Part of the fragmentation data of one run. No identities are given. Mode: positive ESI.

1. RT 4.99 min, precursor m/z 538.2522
 Product m/z    Rel. Int.
    110.0730            9
    113.1087            6
    129.0982            8
    148.0074            7
    176.1176            6
    185.0528            7
    199.1475            7
    207.1470            8
    234.0923            6
    247.1421            6
    413.2573            6
    484.2359            6
    502.2268           12
    503.2125            6
    504.2426            6
    520.2374           30
    521.2418           10
    538.2528          100

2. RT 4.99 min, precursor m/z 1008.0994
 Product m/z    Rel. Int.
    462.2681           10
    464.2780           99
    465.2891           45
    466.2815           16
    482.2915          100
    483.2947           33
    484.3024           19
    485.2919           10
    498.2902           21
    499.2894           12
    500.2985           74
    501.2970           17
    516.3063           16
    522.2819           39
    523.2910           12
    999.5989           51
   1000.6017           27
   1001.6008           17

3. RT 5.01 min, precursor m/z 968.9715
 Product m/z    Rel. Int.
    187.1080            8
    464.2805          100
    465.2802           32
    466.2003           15
    466.2893           23
    467.2056           12
    475.1703           61
    476.1726           23
    482.2923           63
    483.2921           29
    484.2965           18
    500.3049           26
    501.2983            9
    522.2747            8
    761.3016            7
    762.3100            8
    937.3312           23
    966.6072            7

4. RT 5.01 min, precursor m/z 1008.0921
 Product m/z    Rel. Int.
    462.2581            7
    463.2724            9
    464.2796           69
    465.2824           54
    466.2769           10
    482.2922          100
    483.2960           30
    484.2864           18
    498.2930           16
    500.2499            9
    500.3027           51
    501.3074           16
    516.2991           13
    522.2877           30
    523.2856           12
    999.5964           43
   1000.6135           24
   1001.6143           16

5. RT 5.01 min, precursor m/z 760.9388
 Product m/z    Rel. Int.
    299.1393           23
    300.1423            7
    462.2646           13
    463.2620            7
    464.2812          100
    465.2861           30
    466.2827           10
    475.1723           28
    476.1704            9
    480.2711           15
    482.2946           35
    483.2920            8
    498.2842            7
    500.2980           13
    504.2736            7
    516.2988            7
    522.2856           29
    523.2896            9

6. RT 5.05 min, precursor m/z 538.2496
 Product m/z    Rel. Int.
    116.0709            8
    120.0829            8
    123.0821           10
    126.0260            7
    148.0044           29
    175.1455            9
    176.1460            8
    186.1206            7
    235.1153            7
    337.2485            7
    485.2535           10
    502.2205           10
    502.2577           15
    503.2278            7
    520.2434           24
    521.2538            9
    536.2366           10
    538.2462          100

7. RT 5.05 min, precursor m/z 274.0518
 Product m/z    Rel. Int.
     97.0124            6
    105.0679           11
    115.0519           10
    141.0579            6
    142.0729            8
    154.0655           14
    154.9810            6
    160.0300            6
    166.0657           27
    167.0707           18
    182.0590           54
    184.0669            9
    194.0602           21
    196.0736            7
    200.0450            6
    228.0000            6
    228.0454          100
    229.0494           16

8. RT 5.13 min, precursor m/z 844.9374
 Product m/z    Rel. Int.
    185.1648           13
    203.0880            9
    219.1321          100
    220.1358           18
    244.1619           10
    325.1870           11
    329.1816           21
    347.1925           51
    442.2411           15
    460.2668           18
    464.2758           10
    480.2713           11
    502.3053           20
    553.3044            9
    688.3701           51
    689.3663           28
    735.8854           10
    844.9446           20

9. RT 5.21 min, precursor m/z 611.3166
 Product m/z    Rel. Int.
     86.0980           10
    120.0835           10
    129.0996           19
    131.0532            6
    136.0759           30
    141.0997            5
    166.0854            7
    177.0531            7
    199.1772            7
    201.1224          100
    202.1234            7
    217.0774            5
    229.1166           19
    330.1603            7
    380.1478            6
    416.2387            5
    433.3234            6
    493.2328            5

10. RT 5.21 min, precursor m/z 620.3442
 Product m/z    Rel. Int.
    199.1785            7
    201.1052           19
    229.0995           23
    287.9449            7
    291.9381            7
    331.9511            9
    342.1827            8
    351.9618           10
    393.9661           13
    413.9747            9
    415.9691           18
    455.9860           10
    457.9814            8
    475.9962           12
    477.9854           31
    540.0060          100
    541.0067            9
    558.0147           29

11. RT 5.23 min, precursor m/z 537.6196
 Product m/z    Rel. Int.
    129.1022            8
    136.0772           20
    148.0045            8
    175.1176           10
    183.1107            9
    184.1021            5
    201.1219          100
    202.1255            7
    217.0787           11
    229.1180           10
    249.1577            5
    251.1006            5
    279.0966            8
    380.1455           14
    405.2130            6
    502.2910            4
    518.2875            9
    520.2636            6

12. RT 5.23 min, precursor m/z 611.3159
 Product m/z    Rel. Int.
    120.0838            6
    129.0991           12
    136.0742            9
    159.0898            6
    171.1093            5
    183.1133           10
    199.1493            6
    201.1230          100
    202.1261            8
    217.0749            6
    229.1139           18
    260.1445            8
    277.1484            6
    317.2015            5
    330.1741            5
    380.1467           19
    397.3087            6
    524.2356            6

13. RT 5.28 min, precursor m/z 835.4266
 Product m/z    Rel. Int.
    129.1017           33
    133.0628           22
    169.1327           15
    186.1236           85
    214.1197          100
    217.1415           13
    227.1755           11
    245.1321           30
    261.1536           19
    345.1572           35
    346.1686           12
    358.2177           24
    359.2171           12
    458.2428           35
    462.2681           15
    571.3245           20
    572.3372           15
    589.3315           12

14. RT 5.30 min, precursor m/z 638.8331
 Product m/z    Rel. Int.
     86.0867            7
    120.0808            9
    129.1014           18
    136.0732           12
    143.1133            8
    169.0987            9
    191.1087            8
    201.0835           12
    215.1343           10
    229.1138           10
    229.1538          100
    230.1547           12
    252.1515            7
    275.2043            8
    330.1687            7
    376.1867            7
    399.2283            7
    446.2295            8

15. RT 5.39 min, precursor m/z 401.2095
 Product m/z    Rel. Int.
     99.0252            4
    106.0649            4
    116.0173            5
    139.0216            3
    148.0741            3
    154.0318            4
    204.1740            6
    206.1910            6
    212.1503            3
    222.1854          100
    223.1869           12
    239.1461           12
    246.1876            4
    262.1744           22
    280.1686           21
    281.1749            6
    298.1775            4
    308.1664            9

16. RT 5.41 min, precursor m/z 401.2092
 Product m/z    Rel. Int.
    110.0715            7
    119.0841            6
    137.0974            8
    145.0542            6
    147.0277            6
    218.1691            8
    222.1501            8
    222.1832          100
    223.1937           14
    239.1438            9
    240.1493            6
    240.2022            6
    246.1799            8
    255.1355            7
    262.1782           33
    280.1736           36
    308.1667            8
    337.3040            7

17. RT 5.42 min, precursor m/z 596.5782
 Product m/z    Rel. Int.
    120.0841           14
    129.1034           39
    169.0973           11
    200.1029           10
    235.1084          100
    238.0853           19
    240.1260           10
    263.1017           60
    271.1414           10
    284.1729            9
    323.1810           10
    351.1701           18
    364.1527           17
    368.1974           13
    369.1595           11
    539.3286           18
    554.2312           10
    591.2875           12

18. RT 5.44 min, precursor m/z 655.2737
 Product m/z    Rel. Int.
    110.0687            9
    129.0972           11
    136.0771            5
    137.0789            5
    173.1280            5
    186.1258            6
    187.1373            5
    201.1219            5
    227.1215            4
    227.1699            5
    228.1331            5
    240.1342            4
    249.1606            4
    269.1221            4
    401.1985            5
    409.3338            5
    479.2876            4
    655.2731          100

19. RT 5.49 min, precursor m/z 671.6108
 Product m/z    Rel. Int.
     86.0930           15
    110.0754           14
    129.1031           20
    136.0747           19
    156.0751           22
    184.1064           23
    212.1016           44
    235.1056          100
    236.1040           28
    240.1336           14
    244.1619           31
    263.0991           58
    264.1001           26
    364.1485           25
    368.2059           14
    462.2664           25
    480.2765           19
    640.4444           14

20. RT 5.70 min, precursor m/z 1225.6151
 Product m/z    Rel. Int.
    299.1349           27
    300.1400           12
    475.0765            5
    475.1692          100
    476.1696           28
    477.1837           13
    506.3385            4
    586.2707            4
    607.2534            5
    761.2918           28
    762.3066           21
    763.2999            5
   1027.5356            4
   1043.5743            4
   1088.8232            4
   1095.4344            4
   1101.7986            4
   1125.1910            4

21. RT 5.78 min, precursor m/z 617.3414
 Product m/z    Rel. Int.
    129.1021           42
    132.0820           36
    136.0772           33
    155.1213           21
    170.0582           22
    199.1804           27
    201.1249           57
    204.1320           23
    212.0683           23
    214.1059           22
    229.1146          100
    239.1347           22
    302.2253           24
    313.1741           22
    373.2214           24
    431.3233           22
    441.1017           23
    463.2553           30

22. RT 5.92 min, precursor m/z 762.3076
 Product m/z    Rel. Int.
    159.0912            3
    201.1208            3
    299.1407           21
    300.1399            5
    457.1586            2
    475.1716          100
    476.1751           26
    477.1817            3

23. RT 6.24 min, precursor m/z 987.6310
 Product m/z    Rel. Int.
    104.1055            6
    133.0565            2
    184.0724           14
    356.1974            2
    385.2673            2
    476.3069            6
    494.3173          100
    495.3185           22
    496.3235            5
    516.2981            3
    987.6324           12

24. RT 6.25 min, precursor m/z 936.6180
 Product m/z    Rel. Int.
     86.0867            4
    104.1044            9
    120.0824            4
    129.0948            3
    155.0776            3
    184.0801            3
    215.1310            3
    357.1447            3
    457.2257           12
    458.2098            5
    462.2617            3
    494.3241            8
    495.3247            3
    499.2812            4
    516.3005          100
    517.3107           21
    518.3199            6
    850.3605            3

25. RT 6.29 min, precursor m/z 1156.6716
 Product m/z    Rel. Int.
    244.0895            2
    263.2348            2
    337.2721          100
    338.2760           24
    339.2746            2
    355.2853            3
    361.2727            7
    460.2751            2
    478.2895           96
    479.2900           27
    480.2589            3
    480.2983            8
    502.2835            4
    516.2997            3

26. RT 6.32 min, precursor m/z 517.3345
 Product m/z    Rel. Int.
     84.0855            6
     86.0944            6
    104.1094           10
    126.0212           19
    130.1047            6
    145.1001            8
    161.1303           11
    175.1413            6
    184.0728          100
    199.1455            8
    213.1606            9
    215.1440            8
    227.1751            7
    229.1580            6
    241.1977            8
    337.2534           20
    457.2351           21
    462.2661           11

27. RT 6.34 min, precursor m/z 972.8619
 Product m/z    Rel. Int.
     86.0939           11
    175.1235            8
    184.0733           15
    201.1150            8
    317.1934           13
    431.2211           14
    488.2579           17
    489.2694           10
    494.3167           25
    496.3025            9
    520.3355           50
    521.3322           23
    542.2415            9
    542.3198          100
    543.3100           15
    559.2841           11
    672.3704            8
    970.4664            8

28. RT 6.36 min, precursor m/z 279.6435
 Product m/z    Rel. Int.
     86.0936           11
    104.1043           29
    124.9976           36
    136.9255           12
    154.9387            9
    172.9516            8
    181.0238           40
    184.0684          100
    185.0694           18
    190.9588           22
    198.9672           13
    210.9635           15
    216.9760           10
    219.0572            8
    228.9731           13
    231.9597            8
    240.0911           28
    242.0954           13

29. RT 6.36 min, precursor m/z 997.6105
 Product m/z    Rel. Int.
    184.0702           63
    185.0737            4
    478.2855            3
    482.3157            3
    520.3321          100
    521.3357           28
    522.3386            5

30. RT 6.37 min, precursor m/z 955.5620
 Product m/z    Rel. Int.
    184.0701           11
    216.0572            3
    263.2335            2
    306.2723            2
    337.2690           31
    338.2730            6
    460.2747           20
    461.2764            5
    478.2860          100
    479.2903           24
    482.3186            9
    520.3337           11
    521.3395            2

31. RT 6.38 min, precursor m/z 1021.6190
 Product m/z    Rel. Int.
    104.1043            4
    184.0714          100
    185.0766            7
    361.2723            4
    482.3219            4
    494.3211            3
    502.2874            6
    503.2952            4
    504.3008            3
    520.3359           64
    521.3378           13
    522.3413            5
    524.2717            8
    526.2988            3
    542.3252            8
    544.3345           65
    545.3378           17
    567.3233            3

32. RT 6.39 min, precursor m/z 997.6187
 Product m/z    Rel. Int.
    184.0723          100
    185.0770           14
    337.2723           10
    361.2688           19
    478.2863           20
    494.3220           22
    495.3219           16
    500.2630           11
    502.2797           27
    520.3338           66
    521.3397           24
    522.3482            8
    524.2660           10
    526.2879           17
    544.3356           12
    548.2716           10
    566.3178           17
    568.3511           12

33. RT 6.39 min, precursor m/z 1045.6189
 Product m/z    Rel. Int.
    184.0720          100
    185.0757           10
    337.2749            5
    478.2912            9
    502.2914           11
    520.3387           31
    521.3575            6
    524.2750            9
    526.2847           14
    527.2890            5
    542.3121            8
    544.3359          100
    545.3444           36
    546.3448            6
    548.2729           12
    566.3202            7
    568.3402           12
    569.3481            6

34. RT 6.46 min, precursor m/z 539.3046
 Product m/z    Rel. Int.
     86.0949            2
    104.1051           60
    146.9791            5
    184.0717           11
    240.0950            3
    337.2645            5
    473.1844            5
    483.2410          100
    484.2445            5
    502.2568            2
    502.3226            7
    503.3227            2

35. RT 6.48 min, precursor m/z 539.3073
 Product m/z    Rel. Int.
    104.1060           84
    142.0750            8
    146.9775            7
    155.0092            8
    155.0806            5
    173.0187            5
    177.9998            7
    184.0729           16
    185.1292            6
    207.1328            5
    245.1235            5
    308.2637            8
    337.2151            6
    337.2672           13
    471.1534           10
    483.2456          100
    484.2440           16
    502.3186            5

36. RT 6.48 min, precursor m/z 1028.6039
 Product m/z    Rel. Int.
    104.1039            8
    184.0724           12
    185.0798            2
    313.2714            4
    337.2682            9
    338.2768            2
    454.2986            3
    480.2726            2
    491.2752            2
    502.3204            4
    520.2716            9
    520.3356          100
    521.2477            2
    521.3350           25
    522.3445            6
    531.2760            4

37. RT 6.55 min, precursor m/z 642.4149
 Product m/z    Rel. Int.
     91.0535            8
    120.0880            6
    136.0748           14
    151.0732          100
    155.1085            8
    175.0721           28
    183.0848            7
    237.1741            7
    247.0927            7
    253.1693            6
    287.0920            8
    291.0797            7
    314.1618            7
    337.2621           10
    357.1984            6
    413.3321            7
    431.3554            9
    496.3440           12

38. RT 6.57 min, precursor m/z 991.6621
 Product m/z    Rel. Int.
    184.0715           74
    185.0753            4
    478.3267            3
    496.3356          100
    497.3398           27
    498.3404            4
    518.3166            2
    991.6686           26

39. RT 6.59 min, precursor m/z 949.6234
 Product m/z    Rel. Int.
    184.0726          100
    185.0741            4
    454.2917            2
    478.3253            4
    496.3386           85
    497.3407           24
    498.3438            5

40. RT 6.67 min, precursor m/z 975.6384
 Product m/z    Rel. Int.
    104.1076            7
    136.0715            4
    184.0738           15
    478.3281            5
    488.2558            6
    496.2464            2
    496.3396          100
    497.3406           21
    498.3445            5
    518.3191            2

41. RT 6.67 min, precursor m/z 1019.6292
 Product m/z    Rel. Int.
    104.1069           27
    184.0718           11
    459.2431            5
    478.3253            4
    479.3414            2
    496.3383          100
    497.3407           26
    498.3453            3
    518.3234           18
    519.3198           13
    520.3301           12
    521.3456            4
    522.3438            2
    550.2515            2
    653.3570            3
   1015.6627            6
   1016.6707            7

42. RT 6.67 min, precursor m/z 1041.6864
 Product m/z    Rel. Int.
    104.1070           17
    184.0738           14
    478.3253            3
    496.3369          100
    497.3415           28
    498.3422            6
    510.3477            4
    518.3192            5
    528.3401            3
    544.3339            2
    546.3520           79
    547.3596           22
    548.3619            4
    560.3719            2
    650.4595            2
   1041.6813           28

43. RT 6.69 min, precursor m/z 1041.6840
 Product m/z    Rel. Int.
    104.1066           13
    184.0740           12
    185.0787            3
    478.3247            4
    496.3379          100
    497.3426           27
    498.3479            4
    510.3513            3
    518.3248            9
    519.3239            3
    544.3455            4
    546.2957            5
    546.3562           79
    547.3572           30
    548.3640            6
    599.4418            5
    992.6829            2
   1041.6908           32

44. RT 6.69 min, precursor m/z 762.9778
 Product m/z    Rel. Int.
     86.0939            2
    104.1062          100
    105.1100            8
    184.0679            7
    216.0984            2
    355.2838            2
    401.9482            2
    459.2323            4
    478.3250            3
    496.3308           12
    510.3541            2
    515.3157            6
    518.3184           47
    519.3217            7
    584.3195            2
    649.3837            3
    760.5989            3

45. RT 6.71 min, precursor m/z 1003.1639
 Product m/z    Rel. Int.
    104.1044            4
    184.0727            6
    481.3035            5
    496.2527            4
    496.3385          100
    497.3421           28
    498.3514            4
    518.3205           24
    519.3257           15
    520.3334            4
    521.3327            3
    522.3520           25
    523.3591            5
    524.3657            3
    991.5986            3
    991.6771           21
    992.6760           12
    994.6540            3

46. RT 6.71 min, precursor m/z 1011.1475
 Product m/z    Rel. Int.
    104.1051            3
    480.3048            9
    496.3384          100
    497.3425           24
    498.3475            4
    518.3203           21
    519.3204            7

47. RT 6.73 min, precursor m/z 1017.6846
 Product m/z    Rel. Int.
    104.1078           16
    184.0725          100
    339.2836            4
    459.2442            2
    480.3104            9
    481.3114            3
    496.3401           91
    497.3441           22
    498.3514            3
    518.2723            3
    518.3215           11
    519.3318            4
    520.3378            6
    522.3535           66
    523.3650           20
    524.3625            4
    535.3316            2
   1017.6859           22

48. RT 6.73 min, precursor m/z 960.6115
 Product m/z    Rel. Int.
    216.0630            2
    308.2938            3
    339.2886           36
    340.2925            9
    419.2534            4
    462.2969           18
    463.3002            5
    480.3076          100
    481.3108           25
    482.3127            5

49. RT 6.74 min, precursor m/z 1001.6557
 Product m/z    Rel. Int.
    104.1069            3
    184.0730          100
    185.0760            7
    480.3083            5
    496.3362            4
    504.3452            4
    518.3227           13
    519.3247            6
    520.3423            3
    522.3544           99
    523.3591           32
    524.2768            2
    524.3608            5

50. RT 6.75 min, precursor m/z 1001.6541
 Product m/z    Rel. Int.
    104.1052            3
    184.0733           94
    185.0786            5
    313.2701            5
    339.2950            4
    419.2457            3
    462.2790            2
    480.3113           12
    496.3402           10
    497.3438            3
    504.3505            2
    518.3187           24
    519.3223           10
    520.3449            6
    522.3548          100
    523.3579           31
    524.2642            2
    524.3608           10

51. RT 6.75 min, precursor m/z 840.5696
 Product m/z    Rel. Int.
     86.0961            5
    146.9824           13
    184.0744            6
    339.2890            6
    485.2656           31
    486.2708           11
    542.3262            3
    544.3397          100
    545.3416           27
    546.3433            5

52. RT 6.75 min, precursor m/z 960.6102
 Product m/z    Rel. Int.
    142.0277            3
    184.0725           15
    308.2930            3
    339.2882           38
    340.2845            7
    419.2520            3
    462.2979           24
    463.3078            5
    480.2077            4
    480.2443            4
    480.3064          100
    481.3112           33
    482.3152            3
    496.3412            5
    502.2774            2
    522.3577           17
    523.3643            6
    544.3387            3

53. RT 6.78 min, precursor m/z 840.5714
 Product m/z    Rel. Int.
    104.1119           10
    184.0684            7
    199.0998            8
    199.1801            6
    299.1677            7
    313.2764            9
    416.7498            7
    459.2360            7
    471.3827            8
    485.2707           26
    486.2673            9
    518.3133            7
    539.3294            7
    542.3212           12
    542.3417           14
    544.3353          100
    545.3465           33
    546.3470           20

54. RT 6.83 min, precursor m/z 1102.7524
 Product m/z    Rel. Int.
    104.1087           13
    184.0738            6
    522.3524          100
    523.2925            3
    523.3569           27
    524.3567           10
    544.3373           11
    545.3446            3

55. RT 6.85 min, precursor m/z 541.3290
 Product m/z    Rel. Int.
     86.0953            3
    104.1064           55
    146.9824            7
    339.2895            5
    475.2138            2
    485.2638          100
    486.2679            3
    501.2373            2
    504.3470            6
    505.3514            3
    539.3408            2

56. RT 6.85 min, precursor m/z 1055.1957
 Product m/z    Rel. Int.
    104.1068            5
    215.1357           10
    229.1147            5
    518.3376            9
    522.3586          100
    523.3633           35
    524.3634           21
    544.3381           51
    545.3486           18
    547.3311            5
    725.1382            5
   1043.6084            6
   1043.7053           22
   1044.7139            9

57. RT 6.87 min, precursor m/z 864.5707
 Product m/z    Rel. Int.
    104.1065           35
    129.1065            4
    157.0983            3
    199.1850            3
    201.1245            4
    244.1368            4
    328.1869            4
    337.2606            4
    386.2041            4
    485.2617           38
    486.2628            5
    487.2637            3
    518.3141            4
    544.3380          100
    545.3367           32
    546.3521            6
    547.3459            4
    603.5562            5

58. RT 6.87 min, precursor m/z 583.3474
 Product m/z    Rel. Int.
    113.0285           10
    123.0438          100
    124.0504           12
    137.0592           11
    147.0437           37
    149.0601           14
    161.0567           10
    184.0741           13
    185.0795            8
    217.0481           11
    263.1973            8
    361.3055           16
    389.2521            8
    389.3018           79
    390.3098           21
    413.3016           17
    455.3200           11
    465.3078           13

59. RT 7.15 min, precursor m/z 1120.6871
 Product m/z    Rel. Int.
    106.0502           18
    155.0060            4
    242.0435            2
    260.0531            4
    341.3049           39
    342.3076            9
    343.3092            2
    354.2946            6
    355.3112            2
    421.2718           15
    422.2782            3
    508.3033           22
    509.3024            5
    510.3210            3
    526.3135          100
    527.3203           26
    528.3134            5
    548.3074            2

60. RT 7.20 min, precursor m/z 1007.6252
 Product m/z    Rel. Int.
    184.0709            3
    216.0540            2
    310.3106            2
    341.3043           40
    342.3033            7
    343.3106            2
    421.2680            4
    464.3135           16
    465.3208            4
    482.3230          100
    483.3222           19
    484.3308            6
    504.3057            4
    522.3496            4
    526.2990           16
    527.3102            3

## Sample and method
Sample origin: Mus musculus
Acquired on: maXis
Background: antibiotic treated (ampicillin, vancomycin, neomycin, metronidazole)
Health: healthy
Treatment: gavage of Taurocholic acid
Method: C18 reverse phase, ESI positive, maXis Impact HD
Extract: methanol-water (7:3)
Material: jejunum
Data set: Antibiotic Mice All Tissue
